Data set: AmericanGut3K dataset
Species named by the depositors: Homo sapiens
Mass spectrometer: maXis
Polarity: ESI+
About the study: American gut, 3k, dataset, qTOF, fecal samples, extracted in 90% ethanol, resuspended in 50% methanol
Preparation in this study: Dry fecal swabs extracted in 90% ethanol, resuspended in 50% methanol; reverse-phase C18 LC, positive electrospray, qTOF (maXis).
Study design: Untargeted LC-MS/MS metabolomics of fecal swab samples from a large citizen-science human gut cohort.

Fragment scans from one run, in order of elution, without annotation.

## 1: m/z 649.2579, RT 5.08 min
139.0745 9
162.9193 7
220.9925 8
250.1172 9
259.0678 7
332.9084 9
333.0253 8
335.1754 8
336.1155 100
337.1252 48
338.6855 8
372.0088 7
389.2191 9
410.9351 7
502.1380 7
514.2796 7
535.0007 8
594.0449 10
626.5345 8
646.0275 9
646.7702 8
647.3450 9

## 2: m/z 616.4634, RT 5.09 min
117.0899 58
175.1319 39
182.9684 36
206.9660 34
228.9131 42
243.9429 82
244.9285 49
245.9379 100
246.9221 91
247.9337 78
248.9166 34
252.9333 34
271.9311 32
287.9492 56
289.9406 75
331.9559 71
351.9603 49
393.9707 62
455.9846 34
540.0099 64
558.0116 85
616.4669 93

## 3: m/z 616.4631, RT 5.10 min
117.0912 16
210.9200 15
212.9177 22
229.9206 21
233.1710 14
243.9406 25
245.9373 38
246.9192 15
247.9344 25
265.9471 20
287.9479 15
288.9331 17
289.9422 15
290.9261 18
329.9590 14
331.9525 18
393.9650 19
413.9808 16
540.0070 34
558.0163 18
599.4385 33
616.4681 100

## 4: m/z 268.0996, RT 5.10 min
81.0697 8
95.0459 12
123.0779 5
131.0064 8
184.1184 11
196.1365 8
212.1093 16
213.1123 10
227.1322 9
227.1629 8
237.1369 9
268.0959 100

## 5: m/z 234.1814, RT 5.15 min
95.0687 80
107.0835 59
127.1105 100
133.0649 85
133.1009 56
135.1041 72
137.1173 54
145.0993 67
147.1173 80
150.1256 85
151.0871 59
160.0543 87
170.1174 82
174.1234 74
177.1300 82
211.0635 74
217.0513 74
217.1625 41
219.1727 67
221.9305 74

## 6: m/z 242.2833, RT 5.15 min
113.0516 5
116.1088 8
130.0757 5
144.9984 5
153.0551 6
177.1148 6
192.1302 4
196.1389 6
202.0000 8
211.0261 7
220.0079 4
223.1134 6
224.1117 5
226.1011 6
226.2146 9
233.1219 11
242.2857 100

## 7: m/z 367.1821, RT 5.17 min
124.0893 7
132.1048 9
162.9784 8
183.9529 9
185.0396 14
211.0483 8
220.9687 9
225.1907 10
229.0723 7
242.1134 11
281.1105 8
289.1502 11
303.2256 9
304.8724 7
305.0031 7
308.1064 13
330.2578 7
333.0576 7
350.2588 7
362.8398 7
365.1716 14
367.1848 100

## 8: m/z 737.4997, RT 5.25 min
113.1040 5
171.8059 7
243.1928 6
247.1399 6
273.1625 5
295.9720 4
324.7877 5
382.0393 6
407.2372 6
438.1472 5
443.2507 5
505.9795 4
564.0362 4
672.8859 5
682.9738 6
689.0300 4
690.3976 5
695.4697 4
711.9963 5
735.1836 5
735.4966 4
737.5026 100

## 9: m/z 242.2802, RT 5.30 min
85.0983 84
101.0018 89
116.9879 81
207.0521 100
229.0800 81

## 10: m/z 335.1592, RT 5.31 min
91.0595 12
110.1099 13
115.0557 12
116.9842 7
117.0701 7
133.0850 6
183.1348 7
193.0809 9
195.1227 7
257.1316 5
265.0729 11
277.1204 7
291.0262 7
292.8838 12
307.0822 8
308.3808 7
313.2131 9
333.2200 10
335.1629 100

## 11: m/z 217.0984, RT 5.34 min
131.0858 39
135.1018 70
146.0600 50
161.0510 50
185.1349 59
187.0546 63
203.0835 100
215.0947 52

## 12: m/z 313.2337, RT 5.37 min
81.0684 8
90.9599 6
123.1145 11
145.0651 8
157.0967 9
173.1303 9
196.0800 7
197.0265 10
197.0546 6
198.9364 9
207.0794 11
212.1103 10
220.1110 7
221.1354 5
233.1516 9
268.0842 15
275.1152 9
286.0017 8
289.1975 11
292.9447 11
296.1412 7
313.2372 100

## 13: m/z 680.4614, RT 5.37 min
198.1201 6
205.1087 7
311.2320 9
322.9442 7
323.0116 7
324.9174 6
331.2237 6
342.0460 6
345.1242 9
372.4150 6
377.1420 6
385.0465 7
407.1481 9
452.2045 8
472.9921 6
504.0569 6
555.2478 8
564.0309 11
564.1338 7
677.4965 6
678.3812 8
680.4647 100

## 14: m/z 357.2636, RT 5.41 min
96.0850 5
120.0585 6
129.0689 9
161.0930 4
177.1562 5
185.1338 4
201.0444 6
215.0242 5
216.9474 7
222.1257 5
243.1988 5
317.1145 5
319.1970 4
332.3080 7
333.3065 4
338.3029 4
339.0957 5
340.2246 4
341.2036 6
355.1834 5
355.2446 14
357.2611 100

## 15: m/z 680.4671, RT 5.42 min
213.9801 6
229.0770 6
234.1747 7
243.8083 10
246.9909 10
251.1325 5
299.9767 6
332.2138 6
341.2567 5
351.1280 5
366.9797 5
367.3394 5
379.1864 5
448.2021 6
512.0049 6
622.0972 6
628.7189 5
643.4638 7
645.4230 5
664.7926 6
677.5460 7
680.4631 100

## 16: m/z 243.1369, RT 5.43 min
121.1018 25
135.1170 32
139.0421 32
141.0722 27
156.9831 30
162.0110 38
179.0525 33
205.1014 27
215.0874 30
243.1378 100

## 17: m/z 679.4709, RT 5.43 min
117.0903 5
139.9195 4
161.0981 3
173.1342 4
301.1815 4
320.9844 3
335.1689 4
336.1307 4
342.9407 4
383.2707 3
394.0380 6
500.9597 3
522.9185 3
588.8456 4
590.1247 4
599.9993 4
612.1437 4
612.3417 5
623.3037 3
661.2863 4
676.5485 5
679.4612 100

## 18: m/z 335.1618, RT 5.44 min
89.0588 5
121.0972 4
125.0201 5
149.1359 6
163.9925 4
170.9165 5
175.9688 3
196.1331 7
227.2026 4
229.2081 4
250.0956 6
281.2539 4
305.1255 4
312.9744 5
313.1202 4
313.3434 4
315.1776 6
316.1703 3
319.2507 4
333.0973 5
333.1995 5
335.1586 100

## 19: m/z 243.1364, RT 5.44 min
84.9560 12
85.0899 21
109.0975 35
153.0709 11
154.0721 12
198.0733 10
201.1827 20
205.0812 11
217.0875 16
243.1352 100

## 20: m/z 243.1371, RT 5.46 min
80.9462 64
84.9553 56
92.0548 64
95.0181 60
136.9356 40
154.9072 48
162.1143 100
202.0906 56
202.2145 48

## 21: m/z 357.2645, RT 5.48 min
89.0385 9
91.0546 9
104.0850 15
107.0828 6
128.0623 8
129.0706 14
161.0952 9
177.1629 8
179.0823 9
189.0779 7
223.1532 12
225.0191 8
226.8877 7
296.9676 7
312.3626 9
321.0931 7
338.3356 7
340.2796 11
354.3213 9
355.2368 7
355.2633 6
357.2604 100

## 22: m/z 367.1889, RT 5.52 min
154.9405 5
173.0947 8
194.0167 5
247.0867 5
247.9335 10
256.2677 12
263.0805 5
271.1402 6
308.0125 6
308.9387 6
311.2244 9
321.2388 7
329.0334 8
338.8852 5
345.2180 8
347.8891 9
349.2537 5
365.1329 7
367.1855 100

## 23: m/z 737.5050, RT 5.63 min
86.0951 7
119.0502 8
157.1224 6
171.1471 5
177.0126 5
203.0623 5
226.8796 6
234.1671 5
335.1635 4
343.1789 4
435.2302 4
437.2661 4
474.3806 4
539.1954 4
597.3464 5
622.0459 6
651.2546 5
672.0468 6
698.6061 4
713.9481 5
719.0770 5
737.5034 100

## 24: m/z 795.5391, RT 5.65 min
118.0952 9
209.1224 5
214.9111 5
253.1593 5
331.1978 5
374.2309 5
382.8393 5
383.8917 8
413.1995 7
416.2161 5
418.1340 7
498.9966 5
516.6620 7
540.1292 5
549.4946 6
702.1030 7
708.3892 5
753.0087 6
774.5665 5
779.5187 11
791.5997 16
795.5485 100

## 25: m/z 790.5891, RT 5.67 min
87.0445 18
117.0708 10
159.1184 10
177.1084 9
184.0735 8
233.1743 11
240.2336 8
266.0388 8
307.9811 9
362.1656 7
414.7706 8
461.2240 11
477.0255 8
555.2074 9
626.7294 10
630.8547 11
634.0529 11
679.0128 8
743.0173 8
773.5669 8
788.5668 16
790.5856 100

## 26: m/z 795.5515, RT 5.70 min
115.9537 10
117.0932 8
137.0936 6
176.1357 7
191.0316 6
193.1268 5
256.0298 8
266.1320 10
343.0379 6
362.2666 11
505.7886 6
563.3718 7
658.0565 6
667.6365 6
695.8781 9
736.0244 7
742.5042 8
791.5891 8
792.7252 6
793.4622 7
793.5935 7
795.5427 100

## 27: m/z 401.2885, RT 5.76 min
117.0706 7
133.9673 11
134.0657 7
135.1041 7
139.1058 9
164.9304 7
189.0526 14
199.0676 12
217.0754 7
263.0708 7
277.0583 9
296.2891 7
316.9872 8
329.8193 7
358.1530 8
359.0916 8
375.9563 7
377.0043 17
378.1118 7
381.3234 14
399.3151 23
401.2877 100

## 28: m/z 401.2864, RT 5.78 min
115.9598 9
138.9988 8
143.0143 9
145.0934 7
174.9733 8
196.1794 6
207.1140 7
223.0934 7
229.0669 9
252.9371 6
267.1901 6
270.9270 6
275.1656 7
328.8008 7
331.2338 6
336.1257 7
356.2050 6
360.2773 9
376.1260 9
395.0764 6
399.3244 10
401.2883 100

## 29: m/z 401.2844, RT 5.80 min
133.0800 7
135.1248 8
178.0764 6
185.0875 6
188.0159 5
245.1102 7
245.9145 8
249.0614 10
251.8410 4
265.9488 7
310.9384 5
325.0276 5
327.2867 4
345.9984 5
356.9973 8
377.9943 4
380.3260 5
381.2255 6
385.2171 6
398.9732 5
399.3046 7
401.2856 100

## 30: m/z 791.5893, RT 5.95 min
77.0572 14
99.0774 14
117.0880 12
175.1345 29
222.2218 17
233.1741 27
289.1364 12
291.2249 21
358.0511 16
361.7648 13
489.3098 13
523.3806 14
549.7398 14
575.7304 12
672.3436 14
723.0291 12
745.0175 15
758.1576 17
773.5549 17
774.5617 17
788.5269 19
791.5972 100

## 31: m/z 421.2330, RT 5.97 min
136.9816 7
146.9789 5
150.0306 8
170.1137 4
171.1406 5
197.1297 6
219.1049 5
221.0541 10
236.9486 4
283.1706 5
287.0239 4
321.1400 13
322.1474 4
350.8380 4
352.8940 5
353.1986 4
377.3273 7
379.8582 5
421.2376 100

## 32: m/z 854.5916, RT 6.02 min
147.1128 17
151.0168 19
175.0351 17
191.1170 17
205.0359 25
216.1278 18
232.1231 17
275.0914 16
317.2560 22
332.2137 14
359.1024 17
361.1886 18
377.2009 18
398.8156 18
421.2294 18
576.0482 14
643.9913 25
688.9808 17
811.0150 15
851.5497 29
852.5880 20
854.5854 100

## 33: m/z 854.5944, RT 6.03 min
126.9390 27
131.0680 33
205.1486 25
211.1025 24
213.1212 33
295.0831 37
322.9059 29
368.0205 25
383.0046 34
407.2242 25
414.2515 40
498.8554 33
501.0122 28
503.0593 26
504.8336 29
517.1463 24
567.3511 28
641.6365 30
796.2339 33
835.0708 28
851.5385 46
854.5961 100

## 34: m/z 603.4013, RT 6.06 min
124.0712 10
161.1316 8
213.1170 8
246.0621 7
267.9293 8
301.1343 8
327.0395 7
337.9251 7
349.1776 10
362.0072 8
405.2666 8
418.9646 7
424.8961 9
437.9974 7
505.2782 11
543.3021 11
559.3234 8
561.1450 9
595.9318 7
600.4597 11
601.3677 18
603.4070 100

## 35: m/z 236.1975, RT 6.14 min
118.0765 3
120.0846 3
124.0875 3
133.0994 14
145.0963 2
148.1218 3
149.1206 3
150.1291 6
161.1343 3
164.1455 3
175.1535 2
176.0945 5
179.1194 3
184.9306 2
185.1225 3
200.0995 5
201.1676 2
202.1716 3
221.1476 3
223.0443 5
231.9827 2
236.2009 100

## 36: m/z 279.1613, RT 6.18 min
80.9475 9
87.0415 6
148.0589 14
149.0222 100
152.9921 12
155.0686 6
179.1417 12
205.0945 9
209.0934 7
217.0833 9
221.1995 7
229.1893 6
236.1292 10
238.8456 15
262.1247 8

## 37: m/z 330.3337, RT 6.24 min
130.0768 40
149.0630 57
155.1435 47
174.9620 55
176.0439 60
195.1410 53
205.1185 83
227.2065 77
254.1040 45
280.7698 55
282.2757 51
286.3253 64
287.0778 40
287.1681 36
294.3093 60
296.0669 70
307.2160 49
311.3692 100
312.3252 77
328.2554 36

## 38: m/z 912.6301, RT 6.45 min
87.0462 10
99.0783 9
126.0537 12
154.0519 11
257.0729 8
264.0391 9
335.1803 8
441.3236 9
525.2612 8
589.3563 8
719.8842 12
785.5235 8
790.4479 15
843.0432 7
866.1659 10
906.2164 8
908.6776 7
909.5228 27
909.5801 35
910.3413 12
910.5748 10
912.6276 100

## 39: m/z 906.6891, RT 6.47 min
87.0439 100
117.0923 72
175.1328 56
220.1374 25
223.2047 24
232.0929 20
234.1804 24
239.0802 20
254.8953 33
300.1221 23
303.1399 26
360.9422 20
474.1234 20
555.2365 20
569.3097 19
643.0222 20
658.2740 20
848.2150 21
864.5444 21
875.5306 23
902.3537 24
904.4122 20

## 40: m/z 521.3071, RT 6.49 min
104.1073 10
141.0683 4
165.0642 3
170.0730 4
184.0609 4
186.1263 5
291.2203 5
321.2833 3
341.2663 4
373.1838 3
383.2916 6
385.3116 5
457.2835 4
464.3137 6
480.0237 6
485.2504 4
489.2828 6
506.3615 7
518.0860 4
519.2573 4
519.4087 4
521.3095 100

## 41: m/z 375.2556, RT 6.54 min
97.1015 8
121.9856 6
133.0864 9
147.1153 7
227.2016 10
228.0065 9
263.1564 7
299.0729 7
315.1876 6
337.3039 10
340.3766 6
340.9939 15
354.8680 6
356.2168 9
358.2522 7
373.0407 6
375.2516 100

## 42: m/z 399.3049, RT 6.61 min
115.9570 8
132.9862 6
133.9755 9
134.1201 5
134.9677 7
146.0497 13
153.0443 7
271.1608 9
299.1568 5
307.9735 8
321.2784 8
323.1545 5
333.2444 5
333.8070 6
357.2281 6
363.0858 9
365.2920 11
367.2628 8
380.3142 6
386.9232 7
397.2858 11
399.3085 100

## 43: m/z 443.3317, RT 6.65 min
131.0326 4
151.0795 5
193.1592 5
341.2225 4
349.1068 5
363.1108 5
373.2118 5
381.2716 3
405.2968 5
427.0429 4
436.3241 3
441.3108 6
443.3335 100

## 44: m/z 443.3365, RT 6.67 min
117.9965 4
137.0463 3
232.1324 5
232.9889 3
235.1357 3
250.0280 4
300.2682 4
351.2571 4
361.2600 3
426.3306 3
441.3035 4
441.3810 2
443.3340 100

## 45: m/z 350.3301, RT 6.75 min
85.0993 12
114.1345 9
129.0725 11
133.0818 8
133.1046 8
151.0939 100
172.1165 7
183.7826 8
193.0994 7
227.9262 8
252.2052 7
256.1586 10
271.2711 10
313.1052 9
316.1069 7
320.1884 8
329.1592 5
330.6774 8
330.7328 7
333.3048 12
334.3040 7
346.2708 12

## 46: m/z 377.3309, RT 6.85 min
85.0988 8
89.0574 15
123.1151 7
133.0606 10
133.0845 31
141.1651 11
177.1161 18
183.2166 9
195.1209 100
196.1250 7
217.1510 10
235.1615 7
255.9658 7
262.0790 10
268.0677 7
301.0145 10
329.3159 8
333.2955 8
334.2047 9
361.2986 14
363.3235 12
367.7887 8

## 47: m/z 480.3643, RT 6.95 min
87.0411 10
89.0580 13
133.0843 13
134.0671 8
211.1291 8
222.1347 8
223.0610 17
242.9121 10
255.2315 23
266.7590 6
269.9408 11
279.8348 6
283.1673 27
292.2263 24
293.1385 9
293.2313 9
297.0818 9
389.1165 7
403.8412 9
440.1093 7
465.3787 45
480.3687 100

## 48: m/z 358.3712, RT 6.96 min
78.9990 5
117.0736 5
150.0644 5
161.0969 7
175.0742 6
212.1447 7
243.9300 6
246.1322 5
278.2574 6
288.9269 8
296.2986 7
297.1523 5
310.3257 6
311.1111 5
315.2940 13
323.1846 7
339.2356 6
340.3274 7
340.3648 6
354.3364 6
356.2852 24
358.3708 100

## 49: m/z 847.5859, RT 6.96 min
87.0230 30
87.0427 86
88.0436 30
123.1127 34
142.9475 34
145.0852 31
203.1283 48
205.0985 30
220.1242 25
223.1344 27
292.0433 31
335.1637 33
350.8366 36
364.2319 30
452.0714 25
465.2612 29
515.2048 29
652.4085 29
735.2298 31
777.9901 24
811.8602 32
847.5909 100

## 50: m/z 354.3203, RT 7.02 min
75.0221 15
77.0046 11
77.0212 16
95.0858 16
99.0614 22
103.0426 14
131.0863 24
144.0838 16
145.1039 11
147.0816 18
170.9945 13
190.9102 12
239.1588 13
265.2259 16
289.2672 14
313.1844 12
313.2945 30
331.3036 100
332.3059 58
333.3277 20
338.3354 28
352.3140 18

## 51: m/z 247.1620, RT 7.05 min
95.0089 7
109.1027 9
123.1213 9
124.0863 100
148.0912 12
188.9656 7
203.1411 9
206.1385 11
212.1557 17
221.1490 27
234.1576 9

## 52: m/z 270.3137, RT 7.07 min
83.0889 100
161.1351 100
196.1330 78
215.1468 69
248.0860 50
256.2571 69

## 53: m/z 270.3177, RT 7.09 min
85.0996 40
100.9995 10
109.0935 9
133.1047 8
149.1056 10
157.1264 11
184.1119 11
195.0341 12
217.1896 10
225.1136 6
231.0847 10
260.0494 12
270.3174 100

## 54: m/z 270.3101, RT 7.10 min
147.1029 100
178.9697 86
186.1860 86
197.0956 62
223.1841 62
229.2163 86
233.2242 65
245.9270 73

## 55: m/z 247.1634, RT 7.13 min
83.0592 6
91.0517 6
107.0585 6
124.0859 100
124.1492 5
125.0876 8
130.9999 4
161.0457 5
165.1133 6
179.0839 4
205.1577 4
206.1345 4
212.1454 16
213.1446 8
221.1541 6
222.1461 7
244.1105 6

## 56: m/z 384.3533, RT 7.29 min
97.0658 13
111.1170 24
115.0530 16
129.0885 15
129.1121 17
131.0465 17
135.1205 19
157.0825 18
181.1749 16
203.0158 23
237.2240 20
249.0272 15
279.1572 24
281.2471 15
309.2772 16
323.3142 19
337.2196 16
338.3424 100
345.2250 15
380.8516 17
382.3248 38

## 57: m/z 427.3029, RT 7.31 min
119.0150 7
132.1031 5
211.0836 4
250.9162 5
258.0775 6
307.2142 4
313.2751 7
348.2430 6
349.3170 5
385.2269 4
410.3074 4
412.2667 5
425.1772 8
425.2793 6
427.3015 100

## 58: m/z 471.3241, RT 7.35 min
87.0418 100
127.1167 45
131.0700 43
171.0119 28
198.9947 23
240.1568 21
241.1499 24
245.0304 33
251.0511 26
255.0297 41
267.1411 26
283.9507 24
291.0222 26
353.2837 38
377.3110 22
420.3492 24
433.2990 24
459.7172 31
468.3885 24
469.2729 22
469.3558 42
469.4700 38

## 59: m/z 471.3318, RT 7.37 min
83.0486 5
86.0331 4
89.0602 5
147.0815 4
203.1145 4
232.1349 6
251.0465 10
300.1258 4
304.1338 3
307.1138 3
374.0055 5
387.2605 4
424.2791 5
464.4072 7
468.3712 8
468.8562 6
469.3491 6
471.3270 100

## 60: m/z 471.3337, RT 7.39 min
87.0403 4
117.9949 7
131.0684 6
135.0827 7
141.1240 6
212.9528 6
239.1484 6
277.0592 4
290.1368 9
307.1075 4
328.8784 5
365.0567 5
384.1321 11
390.3315 4
401.1249 4
406.1708 8
422.3592 4
423.3717 4
434.2500 4
471.3315 100

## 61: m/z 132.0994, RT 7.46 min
86.0957 100
87.1017 8
90.0615 6
116.0642 5
121.9719 9
132.1001 64

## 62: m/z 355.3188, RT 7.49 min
77.0081 8
79.0208 9
95.0152 25
111.0619 8
117.0719 30
131.0855 16
135.1201 9
147.0823 25
152.0419 9
159.0782 7
170.1957 8
230.1427 9
301.2921 8
312.2900 10
313.1909 7
313.2624 10
313.2996 15
314.2955 9
331.2126 8
331.3040 100
332.3033 23
349.3110 11

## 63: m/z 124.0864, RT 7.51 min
123.0888 6
123.6520 6
124.0576 12
124.0876 100
